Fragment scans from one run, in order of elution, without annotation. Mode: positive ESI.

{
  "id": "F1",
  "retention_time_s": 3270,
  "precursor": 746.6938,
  "mz": [177.1906, 221.2129, 229.8270, 251.7600, 265.3132, 282.2348, 309.3071, 326.2870, 333.7081, 341.3666, 353.2649, 355.7214, 377.9741, 383.9699, 385.3446, 397.2821, 399.8331, 421.7570, 472.1113, 473.3157, 515.9086, 596.7739, 597.9073, 613.1719, 640.6151, 684.6874, 686.7371, 694.2430, 695.0717, 695.7669, 716.8613, 717.5787, 729.9849, 730.7980, 738.1843, 739.1463],
  "intensity": [194, 292, 147, 206, 151, 104, 158, 105, 109, 111, 91, 164, 205, 82, 176, 68, 174, 93, 103, 110, 97, 70, 76, 1000, 65, 76, 65, 74, 129, 65, 127, 141, 102, 156, 187, 322]
}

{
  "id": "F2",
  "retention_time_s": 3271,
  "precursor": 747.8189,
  "mz": [177.1839, 207.7734, 221.0869, 251.8674, 265.1480, 282.1852, 295.7510, 309.2788, 326.2759, 341.2722, 353.2270, 355.6788, 378.0114, 385.2257, 400.1191, 421.9432, 473.2270, 493.7651, 559.9037, 596.7277, 597.7663, 604.5756, 613.1120, 614.1275, 685.8578, 694.9478, 695.9395, 716.9993, 717.6734, 729.6057, 730.7593, 738.1995, 739.0893, 739.7473, 740.4229, 745.7985],
  "intensity": [264, 119, 268, 241, 188, 116, 166, 166, 109, 173, 127, 168, 315, 153, 208, 118, 115, 153, 85, 86, 88, 125, 828, 176, 117, 161, 159, 177, 219, 147, 190, 880, 1000, 234, 133, 143]
}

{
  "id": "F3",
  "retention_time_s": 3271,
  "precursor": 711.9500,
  "mz": [177.1951, 221.1642, 229.8850, 273.8431, 295.7091, 309.3786, 313.3274, 319.9375, 326.2142, 327.3603, 339.8660, 353.2930, 357.3248, 364.0587, 385.7534, 407.7620, 429.6844, 515.9193, 568.8355, 569.6924, 583.8911, 591.1885, 592.1148, 649.7419, 659.1605, 681.3600, 692.4036, 693.4407, 694.1185, 694.7256, 695.6154, 696.6029, 700.9688, 701.7620, 703.1765, 704.1950],
  "intensity": [124, 120, 94, 114, 91, 94, 69, 52, 49, 53, 78, 80, 93, 117, 87, 79, 56, 55, 71, 57, 64, 428, 100, 59, 150, 149, 185, 116, 155, 199, 66, 62, 400, 393, 1000, 109]
}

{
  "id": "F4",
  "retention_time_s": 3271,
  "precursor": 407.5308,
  "mz": [235.1936, 266.2274, 361.4286, 362.4082, 363.3619, 389.3115, 391.2700, 399.9508, 405.7206],
  "intensity": [11, 11, 1000, 151, 21, 25, 72, 19, 47]
}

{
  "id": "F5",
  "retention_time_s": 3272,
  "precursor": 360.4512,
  "mz": [245.2212, 343.3768, 345.3744],
  "intensity": [307, 1000, 71]
}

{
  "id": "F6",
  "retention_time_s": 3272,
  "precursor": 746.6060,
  "mz": [177.1163, 199.2232, 221.1085, 265.2400, 295.7648, 309.1465, 317.7018, 326.3052, 333.9591, 341.1600, 353.2092, 355.9564, 377.7633, 385.3810, 397.3144, 399.9854, 406.4785, 421.7228, 473.2373, 493.9345, 508.6805, 515.8452, 552.6437, 604.7902, 613.1048, 613.9948, 694.1817, 695.1321, 696.4840, 717.1024, 717.8082, 723.5814, 729.5897, 730.6135, 738.2514, 739.0004],
  "intensity": [236, 109, 308, 203, 230, 164, 97, 90, 118, 169, 156, 226, 261, 163, 101, 164, 112, 120, 197, 117, 93, 108, 104, 163, 1000, 92, 193, 327, 97, 199, 161, 90, 130, 167, 251, 148]
}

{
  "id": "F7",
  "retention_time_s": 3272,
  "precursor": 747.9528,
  "mz": [177.0955, 221.1289, 229.8159, 251.7601, 265.1713, 273.7184, 282.3199, 295.8401, 309.2654, 333.9245, 341.2567, 353.3130, 356.3364, 377.7715, 385.3114, 397.3216, 400.0835, 449.8361, 473.0353, 508.5837, 552.5218, 604.1783, 605.3207, 613.1979, 614.1404, 641.8326, 694.9996, 695.7834, 716.3776, 717.3387, 723.4485, 729.6843, 730.6019, 738.0173, 738.9800, 739.8042],
  "intensity": [144, 164, 130, 149, 132, 85, 61, 111, 93, 75, 116, 80, 54, 110, 107, 59, 116, 55, 103, 52, 47, 51, 62, 546, 94, 45, 156, 78, 64, 175, 53, 92, 82, 456, 1000, 195]
}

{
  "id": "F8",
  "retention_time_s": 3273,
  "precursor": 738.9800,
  "mz": [177.0806, 199.1065, 220.9963, 222.0359, 229.9152, 251.7215, 265.0771, 273.8600, 304.9368, 309.2722, 316.8499, 326.3775, 327.2515, 341.0289, 353.3746, 355.9176, 376.7831, 383.4276, 385.2762, 399.7683, 420.3162, 432.3010, 494.0090, 582.0991, 596.2387, 606.0739, 613.0192, 614.1191, 617.3537, 650.6129, 694.0405, 694.8579, 696.6626, 716.3261, 717.1996, 723.3516],
  "intensity": [175, 145, 251, 137, 609, 121, 518, 337, 117, 253, 114, 200, 110, 203, 144, 206, 265, 104, 342, 369, 195, 153, 193, 110, 182, 215, 1000, 247, 115, 181, 135, 231, 169, 481, 200, 170]
}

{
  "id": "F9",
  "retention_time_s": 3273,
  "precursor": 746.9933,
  "mz": [199.2291, 221.1737, 229.7554, 273.7596, 282.3542, 309.3110, 317.7201, 333.6835, 339.7463, 353.3355, 355.7770, 356.4281, 376.7966, 377.8059, 385.4165, 397.3641, 399.9020, 443.8905, 473.2543, 508.4182, 552.6122, 560.1116, 596.6368, 604.5334, 612.9134, 613.6151, 686.0179, 694.2474, 695.2054, 696.3331, 717.2884, 729.4540, 730.6569, 738.2174, 739.1101, 739.8472],
  "intensity": [123, 441, 308, 289, 147, 229, 119, 154, 224, 161, 284, 97, 117, 191, 257, 108, 178, 125, 177, 105, 100, 127, 102, 110, 1000, 720, 153, 157, 302, 122, 415, 135, 223, 603, 260, 131]
}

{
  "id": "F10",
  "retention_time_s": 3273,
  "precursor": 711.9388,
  "mz": [177.1750, 207.8186, 221.2301, 251.7433, 265.2225, 295.8496, 309.2884, 313.3348, 319.9044, 339.9244, 342.0336, 353.2717, 357.2036, 364.0073, 383.9589, 385.8575, 397.3215, 524.7385, 537.7747, 560.0609, 568.6504, 569.7014, 591.1211, 592.0966, 650.3001, 659.1058, 659.8017, 681.3030, 692.0873, 693.0977, 694.3392, 695.4642, 696.6409, 701.3745, 702.8904, 703.6924],
  "intensity": [117, 53, 145, 119, 134, 79, 101, 93, 85, 79, 119, 97, 114, 163, 51, 75, 76, 79, 72, 60, 83, 95, 479, 66, 53, 113, 81, 151, 213, 193, 462, 90, 75, 990, 1000, 490]
}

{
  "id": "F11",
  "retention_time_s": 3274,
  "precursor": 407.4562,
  "mz": [360.3886, 361.4008, 362.4090],
  "intensity": [1000, 232, 53]
}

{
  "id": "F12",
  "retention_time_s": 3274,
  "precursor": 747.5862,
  "mz": [177.1339, 199.2354, 221.2219, 251.8747, 265.1571, 273.8182, 309.2927, 317.8152, 326.3232, 333.8726, 339.6859, 341.3232, 353.1423, 355.7446, 376.8882, 378.0214, 385.3864, 400.2953, 472.0280, 473.1791, 537.8105, 597.7448, 604.2462, 605.2332, 613.1588, 614.1144, 693.9258, 695.1968, 696.5381, 716.4277, 717.3774, 729.8621, 730.6319, 738.2019, 739.1818, 740.3414],
  "intensity": [192, 93, 253, 217, 153, 161, 104, 90, 125, 169, 89, 127, 82, 144, 94, 130, 117, 125, 76, 107, 78, 76, 85, 75, 801, 175, 86, 260, 107, 130, 219, 87, 91, 1000, 704, 93]
}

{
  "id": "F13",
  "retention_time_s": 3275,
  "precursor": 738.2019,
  "mz": [186.2317, 265.1223, 295.6981, 296.8235, 309.3380, 310.3298, 326.3798, 353.3120, 356.0530, 376.8174, 383.6748, 391.3625, 397.0957, 399.6972, 405.8701, 421.8192, 422.4333, 427.1186, 427.7722, 442.4428, 481.1381, 530.8648, 538.1005, 550.5134, 559.4099, 573.9039, 575.4836, 591.4999, 603.4459, 613.1595, 629.8389, 651.0346, 694.2133, 695.1905, 716.4427, 723.7363],
  "intensity": [66, 113, 132, 56, 84, 61, 105, 57, 109, 52, 128, 90, 53, 131, 80, 151, 144, 58, 130, 81, 72, 83, 172, 151, 129, 71, 112, 60, 85, 1000, 70, 95, 105, 53, 79, 95]
}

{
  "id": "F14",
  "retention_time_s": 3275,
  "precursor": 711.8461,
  "mz": [207.7839, 221.2173, 229.8286, 265.2128, 273.9832, 282.2341, 295.9571, 309.2710, 317.7314, 326.4031, 339.7032, 341.7829, 353.3315, 357.2435, 364.0016, 385.8829, 405.8914, 407.7214, 471.7282, 538.0909, 568.8539, 591.1312, 592.1912, 605.9748, 659.1408, 680.8686, 681.7094, 692.3082, 693.4377, 694.3951, 695.4214, 700.9315, 701.7248, 703.1841, 704.1223, 709.6341],
  "intensity": [56, 142, 104, 151, 120, 54, 75, 128, 66, 58, 63, 122, 109, 118, 176, 103, 75, 56, 55, 63, 80, 438, 84, 69, 124, 127, 125, 221, 158, 314, 132, 525, 661, 1000, 73, 59]
}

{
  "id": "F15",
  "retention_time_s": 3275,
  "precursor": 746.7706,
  "mz": [177.0555, 207.8531, 221.2126, 251.7753, 265.2166, 273.8713, 295.7110, 309.3415, 317.6890, 341.3051, 353.2323, 355.7031, 376.9208, 377.9276, 385.3418, 398.6592, 399.6597, 421.7627, 443.2644, 473.2340, 487.9388, 515.6096, 596.5638, 604.1366, 613.1048, 614.1970, 640.5400, 693.8627, 694.8722, 695.5900, 717.1475, 723.4584, 729.5432, 730.6960, 738.1776, 739.0627],
  "intensity": [207, 151, 335, 413, 252, 249, 246, 241, 130, 162, 151, 249, 174, 297, 255, 128, 96, 92, 92, 136, 104, 109, 136, 115, 1000, 109, 104, 117, 238, 169, 288, 103, 164, 166, 512, 216]
}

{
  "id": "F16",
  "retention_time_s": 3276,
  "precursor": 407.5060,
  "mz": [360.3429, 361.3965],
  "intensity": [1000, 239]
}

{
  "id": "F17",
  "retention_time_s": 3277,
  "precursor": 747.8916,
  "mz": [177.1464, 207.8094, 221.2429, 251.7947, 265.0630, 273.7031, 282.2306, 309.1480, 317.8373, 326.3019, 341.3917, 353.1851, 356.0305, 377.3376, 378.0172, 385.3491, 397.2302, 399.7331, 473.0978, 494.0916, 515.5671, 538.0266, 553.8329, 613.1400, 614.0600, 673.0881, 694.2031, 695.1369, 696.5403, 716.2426, 717.4158, 723.5551, 729.6724, 737.9808, 738.9125, 739.7569],
  "intensity": [124, 100, 177, 245, 114, 170, 59, 124, 56, 77, 58, 112, 100, 71, 133, 61, 67, 121, 57, 57, 57, 64, 59, 467, 94, 56, 62, 143, 72, 70, 186, 52, 96, 506, 1000, 111]
}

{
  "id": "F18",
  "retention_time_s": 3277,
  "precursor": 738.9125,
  "mz": [221.2807, 229.7380, 251.8789, 265.2985, 273.8326, 282.3041, 337.2722, 339.6910, 355.0953, 356.0764, 377.0483, 378.1133, 383.7519, 397.3728, 399.0678, 442.0868, 494.5268, 515.6722, 537.9984, 553.3856, 591.6072, 596.5154, 608.5164, 613.0204, 613.6512, 619.5356, 640.7702, 650.9256, 684.8582, 691.5018, 693.8558, 694.6381, 696.2516, 715.9344, 717.1744, 723.6075],
  "intensity": [151, 168, 311, 134, 378, 313, 115, 169, 299, 180, 213, 120, 134, 138, 240, 155, 130, 194, 177, 225, 256, 180, 123, 1000, 389, 132, 159, 195, 311, 167, 245, 445, 209, 438, 177, 277]
}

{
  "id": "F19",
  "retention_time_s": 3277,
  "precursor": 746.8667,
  "mz": [177.1679, 221.1366, 243.2827, 251.8561, 265.1526, 273.8015, 309.3190, 317.6978, 326.3876, 333.7174, 341.4132, 353.2361, 355.0397, 356.0504, 376.7175, 377.7314, 378.4527, 383.3311, 385.3055, 421.8950, 471.7628, 473.1116, 596.6026, 605.6039, 613.1428, 614.0988, 694.1242, 695.1903, 696.3879, 716.2102, 717.3226, 723.4346, 729.1982, 737.9871, 738.8420, 739.7413],
  "intensity": [231, 309, 116, 325, 287, 181, 149, 91, 134, 101, 151, 139, 100, 255, 98, 185, 111, 97, 145, 111, 108, 156, 106, 98, 1000, 128, 97, 212, 115, 153, 233, 112, 143, 467, 298, 93]
}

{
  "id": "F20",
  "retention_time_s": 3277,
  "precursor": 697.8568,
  "mz": [177.1762, 207.7954, 221.2328, 251.8804, 265.2607, 282.2430, 285.2765, 295.6776, 305.8634, 309.2753, 313.0441, 327.9061, 329.2262, 349.7071, 350.3430, 353.3032, 372.0100, 393.8504, 415.9511, 515.8650, 538.0020, 546.8996, 547.9750, 591.1038, 592.1453, 593.0335, 636.0699, 645.3075, 666.9070, 667.6973, 678.7426, 679.6395, 680.7485, 681.5550, 689.1708, 690.3083],
  "intensity": [67, 38, 88, 76, 58, 43, 58, 74, 84, 57, 50, 138, 64, 56, 50, 47, 85, 61, 42, 46, 54, 43, 60, 449, 120, 40, 73, 105, 95, 55, 82, 138, 151, 126, 1000, 89]
}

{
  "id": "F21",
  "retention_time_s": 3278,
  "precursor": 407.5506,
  "mz": [360.3537, 361.4094, 362.4348, 391.3145],
  "intensity": [1000, 274, 31, 17]
}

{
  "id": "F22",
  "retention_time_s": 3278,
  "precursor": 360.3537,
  "mz": [228.8075, 301.0156, 318.2098, 337.7830, 343.2408],
  "intensity": [1000, 578, 493, 494, 257]
}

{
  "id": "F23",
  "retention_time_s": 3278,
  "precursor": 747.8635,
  "mz": [177.1608, 207.7780, 221.1707, 265.1412, 273.8351, 282.2565, 309.2078, 326.2489, 341.2911, 353.2685, 354.9796, 355.7654, 376.7317, 377.7215, 385.4163, 399.0797, 399.9329, 449.6880, 473.2569, 537.9435, 553.6061, 604.2062, 613.2012, 614.2614, 641.7365, 684.9260, 693.8528, 694.8842, 696.0792, 716.2404, 717.2794, 729.2753, 730.4060, 738.2314, 739.2900, 740.4475],
  "intensity": [80, 46, 159, 114, 115, 54, 72, 53, 47, 61, 48, 86, 54, 78, 65, 52, 100, 56, 62, 75, 47, 60, 608, 123, 45, 53, 44, 149, 53, 102, 96, 72, 52, 1000, 429, 61]
}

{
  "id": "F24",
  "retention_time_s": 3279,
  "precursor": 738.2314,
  "mz": [199.7798, 221.2343, 229.7748, 243.1816, 251.7590, 274.0598, 282.2837, 295.1503, 295.9526, 317.6985, 326.3752, 331.2885, 339.8239, 353.1025, 355.6944, 377.0930, 397.3770, 398.4658, 419.4814, 420.8589, 422.0155, 480.7966, 492.8141, 538.1151, 550.4830, 559.4606, 582.0568, 596.9057, 604.4716, 613.0828, 634.7407, 641.5858, 686.6076, 694.0399, 695.1124, 716.1595],
  "intensity": [55, 300, 97, 89, 259, 161, 63, 76, 70, 69, 273, 61, 160, 147, 63, 165, 133, 150, 74, 102, 176, 96, 55, 144, 111, 67, 101, 64, 135, 1000, 67, 94, 74, 116, 88, 81]
}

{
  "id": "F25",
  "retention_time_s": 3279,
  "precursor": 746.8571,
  "mz": [177.1601, 221.2228, 229.7881, 251.8107, 265.2520, 273.7287, 282.2877, 295.8113, 309.3460, 317.7899, 326.2014, 334.0770, 339.4120, 353.3461, 355.9106, 376.9437, 378.0339, 383.4296, 385.4174, 397.4256, 399.8248, 449.7780, 473.2372, 538.0989, 559.9066, 613.1788, 614.1224, 694.4249, 695.3168, 715.9056, 716.9557, 717.6924, 723.3805, 729.8008, 738.2499, 739.1432],
  "intensity": [193, 253, 207, 236, 209, 185, 101, 163, 147, 88, 131, 104, 175, 134, 280, 101, 194, 119, 113, 87, 179, 101, 106, 96, 99, 1000, 94, 176, 118, 105, 168, 90, 89, 151, 684, 166]
}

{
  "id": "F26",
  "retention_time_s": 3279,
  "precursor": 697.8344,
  "mz": [177.1982, 221.1716, 229.8052, 251.8140, 265.2468, 273.9204, 282.3538, 285.2592, 295.8984, 305.7906, 309.3843, 326.3979, 327.8724, 329.1794, 350.0809, 360.3123, 371.9028, 393.7300, 415.8520, 516.0658, 547.4484, 570.1129, 582.1622, 590.9639, 591.6553, 592.5413, 645.2502, 667.1940, 678.2704, 679.3780, 680.5284, 681.6589, 686.9114, 687.7868, 688.9814, 689.7144],
  "intensity": [138, 135, 119, 144, 132, 137, 64, 146, 115, 71, 89, 68, 210, 113, 247, 179, 174, 110, 66, 57, 76, 67, 62, 396, 339, 90, 184, 193, 116, 235, 271, 175, 68, 73, 1000, 461]
}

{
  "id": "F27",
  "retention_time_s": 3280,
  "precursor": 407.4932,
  "mz": [360.4246, 362.4344, 389.1733, 391.3394],
  "intensity": [1000, 32, 12, 10]
}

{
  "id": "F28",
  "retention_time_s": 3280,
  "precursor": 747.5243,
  "mz": [199.2156, 221.1514, 229.7513, 251.8223, 265.3155, 273.7462, 282.1879, 295.8463, 309.2919, 326.2831, 339.3793, 341.4206, 353.2979, 355.7817, 377.1280, 378.0421, 383.4469, 397.3411, 398.6786, 399.7609, 516.0016, 559.8414, 596.8065, 613.1801, 613.9645, 641.6554, 685.8826, 694.4680, 695.8492, 716.2205, 717.1118, 729.3858, 730.3911, 738.2777, 739.0806, 739.7449],
  "intensity": [99, 223, 157, 193, 148, 278, 102, 188, 136, 83, 141, 97, 111, 127, 103, 121, 79, 81, 100, 94, 81, 85, 74, 707, 100, 87, 94, 130, 80, 115, 91, 96, 103, 1000, 366, 88]
}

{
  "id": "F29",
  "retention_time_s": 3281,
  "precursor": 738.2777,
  "mz": [175.1788, 177.0370, 199.2010, 222.9694, 250.7295, 252.2292, 265.2913, 282.1155, 309.3395, 318.0584, 326.2673, 332.4044, 353.3318, 377.0590, 383.3169, 420.8371, 443.0994, 444.0049, 461.9889, 485.8267, 503.0880, 529.2709, 537.8528, 547.1447, 551.5662, 574.7176, 581.9494, 603.4538, 604.5775, 613.3321, 647.0979, 661.6528, 674.1387, 694.3586, 716.0858, 723.1850],
  "intensity": [161, 281, 499, 158, 307, 337, 156, 152, 261, 193, 209, 250, 343, 363, 538, 172, 258, 138, 298, 275, 183, 147, 182, 197, 200, 145, 188, 231, 373, 991, 192, 162, 189, 624, 1000, 309]
}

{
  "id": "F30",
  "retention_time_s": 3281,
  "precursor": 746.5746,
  "mz": [199.2385, 221.2042, 251.1389, 251.8660, 265.2935, 273.7833, 282.2473, 295.7602, 309.3545, 317.8062, 326.2341, 339.3495, 341.2831, 353.2064, 355.7278, 376.9726, 378.0297, 383.4440, 385.2618, 398.7213, 420.8935, 421.9621, 473.3250, 537.6625, 596.6408, 604.6362, 613.2717, 694.3087, 695.2547, 715.9758, 716.8306, 717.7648, 729.8188, 730.8045, 738.2410, 739.2629],
  "intensity": [114, 250, 80, 206, 146, 237, 95, 110, 128, 128, 97, 113, 111, 136, 175, 123, 152, 132, 105, 119, 112, 81, 86, 89, 80, 80, 1000, 183, 164, 80, 201, 117, 92, 99, 478, 90]
}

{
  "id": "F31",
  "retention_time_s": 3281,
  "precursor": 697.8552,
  "mz": [221.2526, 251.9605, 265.2557, 273.7630, 285.3425, 306.0468, 309.2589, 317.7180, 327.6729, 329.3478, 349.7468, 350.4284, 353.2812, 371.9467, 393.7173, 415.9345, 452.3589, 493.6751, 559.9615, 569.7908, 590.9008, 591.7310, 623.0735, 635.9681, 637.1056, 645.0190, 645.6439, 667.1216, 677.9080, 679.2886, 680.4293, 681.3766, 687.2488, 688.3902, 689.2623, 690.1072],
  "intensity": [100, 97, 56, 95, 104, 112, 80, 64, 139, 108, 74, 42, 48, 106, 42, 61, 43, 40, 45, 44, 323, 267, 54, 63, 42, 53, 74, 164, 43, 167, 163, 113, 76, 58, 1000, 67]
}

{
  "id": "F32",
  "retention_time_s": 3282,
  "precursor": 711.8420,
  "mz": [177.2311, 221.1881, 251.7474, 265.2211, 282.1679, 309.3121, 339.8527, 341.9174, 353.2921, 357.1936, 361.8650, 364.0296, 383.9879, 386.0489, 397.1903, 407.1591, 408.0098, 515.8740, 560.0057, 568.9799, 591.0617, 592.1064, 615.3915, 650.0954, 659.2087, 660.0723, 681.0969, 691.8894, 692.8002, 694.1714, 695.2595, 701.2236, 702.1638, 703.1841, 704.1440, 709.7781],
  "intensity": [73, 119, 123, 89, 46, 108, 54, 111, 90, 74, 60, 51, 100, 80, 61, 46, 62, 45, 49, 101, 289, 67, 49, 42, 87, 42, 55, 75, 230, 423, 92, 1000, 308, 699, 66, 43]
}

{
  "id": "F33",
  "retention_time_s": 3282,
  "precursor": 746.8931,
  "mz": [177.0882, 221.1961, 243.1242, 251.7277, 265.1740, 282.3430, 295.7906, 309.2571, 317.8040, 334.0202, 341.3250, 353.1786, 354.8661, 356.0122, 376.7726, 377.7631, 385.0446, 399.7197, 421.7894, 465.2561, 473.2136, 493.9653, 515.6017, 552.4869, 604.6583, 613.1509, 614.1431, 693.9744, 694.8667, 716.2681, 717.3478, 723.5300, 729.7029, 730.8089, 738.0836, 738.8026],
  "intensity": [274, 301, 115, 280, 187, 129, 177, 127, 131, 77, 83, 135, 150, 133, 77, 150, 137, 167, 84, 78, 94, 111, 88, 105, 110, 1000, 169, 107, 241, 236, 261, 130, 135, 118, 542, 443]
}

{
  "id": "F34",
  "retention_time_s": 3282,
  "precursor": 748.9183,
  "mz": [177.1271, 199.2145, 221.1404, 265.1433, 295.6857, 309.0650, 317.9149, 326.3089, 339.3939, 353.2610, 354.9774, 355.9716, 377.0567, 377.8510, 384.4279, 385.2958, 397.3137, 399.6948, 449.9213, 473.1589, 559.6700, 604.6722, 613.1793, 614.1808, 684.9987, 694.3521, 695.2552, 696.2959, 716.1873, 717.2351, 723.5303, 728.9285, 729.8753, 738.2585, 739.3316, 740.4084],
  "intensity": [67, 25, 68, 60, 37, 43, 39, 38, 32, 28, 44, 43, 31, 22, 21, 23, 25, 23, 20, 33, 28, 24, 290, 61, 31, 53, 37, 20, 66, 41, 23, 22, 63, 1000, 531, 62]
}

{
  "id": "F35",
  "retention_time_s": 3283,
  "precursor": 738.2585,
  "mz": [177.1908, 221.1811, 251.8328, 265.2146, 309.2654, 326.2783, 339.3232, 354.8347, 355.7955, 371.4207, 376.9167, 377.7490, 383.3632, 398.9193, 400.0643, 405.3227, 420.1977, 441.5360, 472.5645, 508.9812, 537.9985, 559.3683, 574.0463, 604.5206, 605.6329, 606.5468, 613.0272, 613.9155, 641.2532, 652.4578, 691.7380, 694.0089, 694.6848, 696.5602, 715.9896, 717.1794],
  "intensity": [124, 229, 347, 76, 101, 92, 59, 180, 100, 59, 137, 86, 64, 115, 71, 61, 77, 59, 59, 58, 121, 93, 66, 122, 84, 56, 1000, 114, 131, 57, 56, 71, 110, 119, 168, 294]
}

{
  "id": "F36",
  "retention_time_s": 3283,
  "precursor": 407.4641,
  "mz": [360.4208, 361.4217, 391.3922],
  "intensity": [1000, 262, 11]
}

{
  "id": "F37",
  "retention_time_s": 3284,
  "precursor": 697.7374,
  "mz": [177.2018, 207.8932, 221.2597, 251.9272, 265.2659, 282.2590, 285.3362, 305.9211, 309.2440, 317.7025, 327.8777, 329.2077, 350.0784, 353.2717, 360.4260, 368.4433, 371.7264, 372.3380, 393.7401, 397.2083, 516.1116, 547.8068, 590.9047, 591.6854, 592.5262, 645.2029, 667.0155, 667.6891, 678.1942, 679.0618, 679.8094, 680.6740, 681.6619, 689.1595, 690.1738, 695.6011],
  "intensity": [93, 45, 140, 129, 82, 52, 79, 88, 57, 49, 129, 128, 123, 44, 73, 44, 111, 44, 60, 40, 39, 50, 283, 203, 68, 98, 62, 74, 65, 76, 130, 126, 76, 1000, 53, 47]
}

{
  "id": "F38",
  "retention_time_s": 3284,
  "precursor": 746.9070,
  "mz": [177.1319, 221.2541, 251.9077, 265.1382, 282.1219, 295.9244, 309.2504, 317.6935, 326.3794, 341.3398, 353.1564, 355.0488, 355.9125, 377.0557, 378.0187, 383.4056, 385.3144, 397.1782, 398.7927, 421.0063, 472.0999, 473.1511, 494.0428, 560.1354, 605.1484, 612.9947, 613.6307, 694.3298, 695.3251, 696.6920, 716.1567, 717.2068, 723.3353, 728.9767, 738.2130, 739.1805],
  "intensity": [227, 297, 237, 181, 86, 177, 133, 91, 98, 76, 87, 112, 91, 79, 116, 176, 89, 84, 89, 94, 77, 100, 103, 89, 82, 524, 441, 202, 151, 82, 173, 218, 90, 109, 1000, 165]
}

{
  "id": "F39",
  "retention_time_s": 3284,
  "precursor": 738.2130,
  "mz": [176.9701, 221.1454, 250.7392, 251.8086, 293.2373, 317.7203, 353.2708, 354.2164, 370.3502, 375.8643, 388.3109, 397.3495, 398.8617, 428.4584, 442.9548, 462.9034, 508.7688, 515.9136, 517.0181, 560.5298, 597.6476, 603.4393, 604.9570, 612.9108, 647.2626, 650.0161, 660.7725, 671.4186, 682.6714, 685.7880, 693.9173, 694.5360, 705.7038, 716.2258, 723.0582, 736.1929],
  "intensity": [146, 157, 132, 303, 215, 105, 110, 119, 216, 232, 129, 134, 410, 318, 112, 116, 123, 439, 128, 142, 211, 175, 214, 1000, 169, 339, 118, 144, 123, 139, 357, 286, 159, 532, 111, 162]
}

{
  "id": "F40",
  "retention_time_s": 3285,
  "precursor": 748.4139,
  "mz": [177.1867, 221.2350, 229.8054, 265.1934, 273.8798, 295.8012, 309.2166, 326.2400, 339.0380, 339.8409, 341.3290, 353.3116, 354.8759, 377.0517, 378.0824, 383.1854, 399.6667, 471.9695, 515.9826, 559.9714, 596.5529, 604.5911, 612.9705, 613.6857, 684.5984, 685.7999, 694.4271, 695.3382, 696.4627, 715.9657, 716.8287, 717.7825, 729.8726, 738.2719, 739.3079, 740.6346],
  "intensity": [56, 70, 59, 48, 73, 39, 45, 32, 23, 26, 28, 43, 30, 46, 36, 32, 30, 39, 28, 25, 25, 35, 175, 162, 25, 31, 80, 34, 24, 56, 64, 41, 60, 1000, 360, 34]
}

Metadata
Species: Halococcoides cellulosivorans
Instrument: LTQ XL
Sample: material: archaeal biomass lipid extract; setting: hypersaline lake isolate
Title: Lipidome of archaea From Hypersaline Lakes2
